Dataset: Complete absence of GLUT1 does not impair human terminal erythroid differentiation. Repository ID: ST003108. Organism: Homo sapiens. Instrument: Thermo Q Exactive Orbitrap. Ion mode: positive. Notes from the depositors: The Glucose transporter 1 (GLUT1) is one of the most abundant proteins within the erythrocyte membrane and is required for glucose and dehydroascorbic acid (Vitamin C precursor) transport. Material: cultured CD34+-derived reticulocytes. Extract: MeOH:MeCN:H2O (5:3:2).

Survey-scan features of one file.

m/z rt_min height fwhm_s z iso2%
281.0508 1.97 1.8e5 2 - -
405.2841 1.97 1.5e5 2 - -
322.0770 1.97 1.3e5 3 - -
836.5992 1.97 1.3e5 7 1 -
299.0613 1.97 1.1e5 2 - -
341.1750 1.97 5.3e4 2 - -
354.3182 1.97 5.3e4 9 - -
339.0538 1.97 4.9e4 2 - -
225.1846 1.97 2.9e4 8 - -
367.2952 1.97 2.2e4 2 - -
399.7637 1.97 1.7e4 6 - -
269.2107 1.97 1.6e4 2 - -
812.5429 1.97 1.3e4 3 - -
284.2943 1.98 1.5e5 2 1 -
342.2775 1.98 7.8e4 7 2 -
233.1145 1.98 7.0e4 2 - -
422.3257 1.98 6.0e4 2 - -
240.2683 1.98 3.2e4 2 - -
103.0758 1.98 2.3e4 2 - -
269.1280 1.99 8.4e4 2 - -
69.0707 1.99 2.2e5 2 - -
366.2633 1.99 1.7e5 2 - -
256.2631 1.99 9.8e4 2 - -
273.2533 1.99 7.1e4 2 - -
82.0658 1.99 4.4e4 2 - -
151.1480 1.99 3.8e4 3 - -
163.0752 1.99 2.9e4 2 - -
229.1798 1.99 2.5e4 3 - -
342.3109 1.99 2.3e4 2 - -
838.6050 1.99 1.5e4 4 - -
211.1690 2.00 2.7e5 2 1 -
175.1480 2.00 2.0e5 2 - -
448.3414 2.00 1.9e5 2 1 -
373.2731 2.00 1.5e5 2 - -
191.1275 2.00 1.2e5 2 - -
355.2624 2.00 1.2e5 2 - -
426.3207 2.00 1.1e5 2 - -
262.2525 2.00 1.0e5 3 1 -
194.0810 2.00 9.2e4 2 - -
266.1513 2.00 5.1e4 2 - -
73.0292 2.00 4.6e4 2 - -
165.1637 2.00 1.8e4 2 - -
255.1587 2.01 1.7e5 2 - -
400.2218 2.01 1.3e5 2 1 -
750.5416 2.01 1.2e5 19 - -
814.6862 2.01 1.1e5 11 - -
175.1116 2.01 1.1e5 2 - -
732.6070 2.01 8.1e4 10 - -
272.2943 2.01 6.9e4 4 - -
614.1804 2.01 6.8e4 4 1 -
678.4692 2.01 6.0e4 4 1 -
684.1631 2.01 5.8e4 3 1 -
746.5672 2.01 5.6e4 13 1 -
594.4120 2.01 4.8e4 4 1 -
360.2290 2.01 4.5e4 2 - -
193.1223 2.01 4.2e4 2 - -
747.6072 2.01 3.8e4 13 - -
178.0861 2.01 3.7e4 2 - -
279.2791 2.01 3.7e4 2 - -
369.3471 2.01 3.5e4 2 - -
788.6692 2.01 3.4e4 10 - -
786.6536 2.01 2.8e4 11 - -
781.5910 2.01 2.6e4 54 - -
397.3230 2.01 2.6e4 9 - -
724.5223 2.01 2.5e4 13 - -
705.2105 2.01 2.4e4 4 - -
793.5909 2.01 2.3e4 12 - -
374.3624 2.01 2.1e4 2 - -
674.1339 2.01 1.9e4 3 - -
800.5804 2.01 1.8e4 9 - -
790.6209 2.01 1.8e4 11 - -
717.5528 2.01 1.8e4 6 - -
728.5570 2.01 1.7e4 19 - -
657.2019 2.01 1.6e4 2 - -
191.1639 2.01 3.0e5 2 1 101
330.3361 2.01 2.5e5 2 1 -
264.0898 2.01 2.3e5 2 - -
298.3464 2.01 2.3e5 2 - -
785.5871 2.01 1.7e5 14 1 9
249.1846 2.01 1.5e5 2 - -
263.0558 2.01 1.3e5 2 - -
225.0426 2.01 1.2e5 2 - -
381.3105 2.01 1.2e5 2 1 -
366.2399 2.01 1.2e5 2 - -
137.0596 2.01 1.0e5 2 - -
115.1120 2.01 8.3e4 2 - -
351.3365 2.01 7.7e4 2 - -
756.5522 2.01 7.4e4 11 1 -
769.5912 2.01 6.4e4 14 1 -
387.1795 2.01 6.3e4 2 - -
339.3365 2.01 4.1e4 5 - -
669.1784 2.01 3.9e4 4 1 -
270.2786 2.01 3.4e4 2 - -
730.5382 2.01 2.5e4 11 - -
110.5221 2.01 2.4e4 2 - -
279.2314 2.01 2.2e4 20 - -
766.5720 2.01 2.1e4 14 - -
266.2838 2.01 1.3e4 2 - -
328.2112 2.02 1.7e5 2 - -
279.0929 2.02 1.5e5 2 - -
109.0651 2.02 1.4e5 2 - -
293.1741 2.02 1.2e5 2 - -
403.2925 2.02 7.4e4 2 - -
177.1636 2.02 4.3e4 2 - -
275.1632 2.02 2.8e4 4 - -
716.5202 2.02 2.0e4 14 - -
714.5052 2.02 1.9e4 11 - -
283.1899 2.02 1.8e4 5 - -
450.3571 2.03 2.7e5 2 1 -
224.1462 2.03 2.4e5 2 - -
313.2367 2.03 2.3e5 2 1 -
412.3414 2.03 2.1e5 2 1 -
161.0959 2.03 1.9e5 2 - -
731.6047 2.03 1.7e5 11 - -
262.1434 2.03 1.6e5 2 - -
811.6651 2.03 1.1e5 14 1 -
203.1064 2.03 1.0e5 2 - -
729.5892 2.03 1.0e5 10 1 -
702.2123 2.03 8.9e4 6 1 55
746.6038 2.03 7.9e4 13 - -
706.5368 2.03 6.9e4 14 1 -
339.1537 2.03 6.9e4 2 - -
787.6668 2.03 6.1e4 13 - -
356.3263 2.03 4.7e4 2 - -
785.6494 2.03 4.7e4 11 - -
221.1170 2.03 4.0e4 2 - -
367.3676 2.03 3.4e4 2 - -
185.0766 2.03 2.6e4 11 - -
748.5255 2.03 2.3e4 18 - -
185.1534 2.03 2.1e4 4 - -
322.2582 2.03 1.5e4 8 - -
748.6121 2.03 1.3e4 4 - -
722.5102 2.03 1.3e4 3 - -
107.0495 2.03 2.3e5 2 - -
524.3703 2.03 2.1e5 3 1 -
813.6826 2.03 2.1e5 12 - -
435.2136 2.03 2.1e5 2 1 -
442.3155 2.03 1.9e5 2 1 -
732.5527 2.03 1.4e5 14 1 -
788.6150 2.03 1.2e5 15 1 -
395.2422 2.03 9.7e4 2 - -
794.6030 2.03 9.5e4 14 1 -
812.6062 2.03 7.3e4 17 - -
124.9999 2.03 6.6e4 14 - -
149.0596 2.03 6.1e4 2 - -
219.1745 2.03 6.0e4 2 - -
573.0309 2.03 6.0e4 2 - -
246.6055 2.03 6.0e4 2 - -
776.5563 2.03 5.8e4 21 1 -
796.5822 2.03 5.5e4 37 1 -
778.5719 2.03 5.1e4 55 1 -
792.5871 2.03 5.0e4 13 - -
751.5441 2.03 4.6e4 19 - -
780.5873 2.03 4.6e4 55 - -
815.6907 2.03 3.6e4 12 - -
268.2994 2.03 3.3e4 3 - -
772.6194 2.03 3.2e4 13 1 -
309.1690 2.03 3.1e4 2 - -
772.5467 2.03 3.1e4 7 - -
314.3048 2.03 2.8e4 4 - -
733.6095 2.03 1.8e4 8 - -
259.1689 2.04 2.8e5 2 1 -
314.3411 2.04 1.4e5 2 1 -
380.2556 2.04 1.0e5 3 - -
402.3576 2.04 7.5e4 2 - -
423.2345 2.04 4.6e4 2 - -
417.2237 2.04 4.6e4 2 - -
240.1955 2.04 4.1e4 2 - -
796.6173 2.04 4.1e4 8 1 -
181.1220 2.04 3.3e4 2 - -
546.3521 2.04 2.8e4 3 - -
312.3255 2.04 2.5e4 2 - -
418.2794 2.04 2.4e4 2 - -
255.2314 2.04 2.2e4 4 - -
717.5886 2.04 2.2e4 10 - -
771.5705 2.04 2.1e4 25 - -
247.1301 2.04 7.8e4 2 - -
356.2425 2.04 7.6e4 3 - -
209.1170 2.04 5.2e4 2 - -
265.1793 2.04 4.7e4 3 - -
772.5823 2.04 4.0e4 14 1 -
422.3232 2.04 3.7e4 2 - -
482.3595 2.04 2.7e4 3 - -
763.5995 2.04 1.3e4 9 - -
742.5715 2.04 1.2e4 6 - -
371.3262 2.05 1.9e5 2 1 -
198.1850 2.05 1.9e5 2 - -
239.6641 2.05 1.2e5 2 2 -
478.3209 2.05 9.5e4 2 1 -
255.1223 2.05 9.0e4 2 - -
90.9772 2.05 8.1e4 2 - -
237.1118 2.05 5.6e4 2 - -
480.2121 2.05 5.4e4 2 - -
299.1825 2.05 5.4e4 5 - -
349.1406 2.05 3.1e4 2 - -
500.2764 2.05 2.9e4 2 - -
127.1118 2.05 2.0e4 2 - -
372.3467 2.05 1.9e4 2 - -
137.0820 2.06 7.5e4 10 - -
73.0656 2.06 4.8e4 1 - -
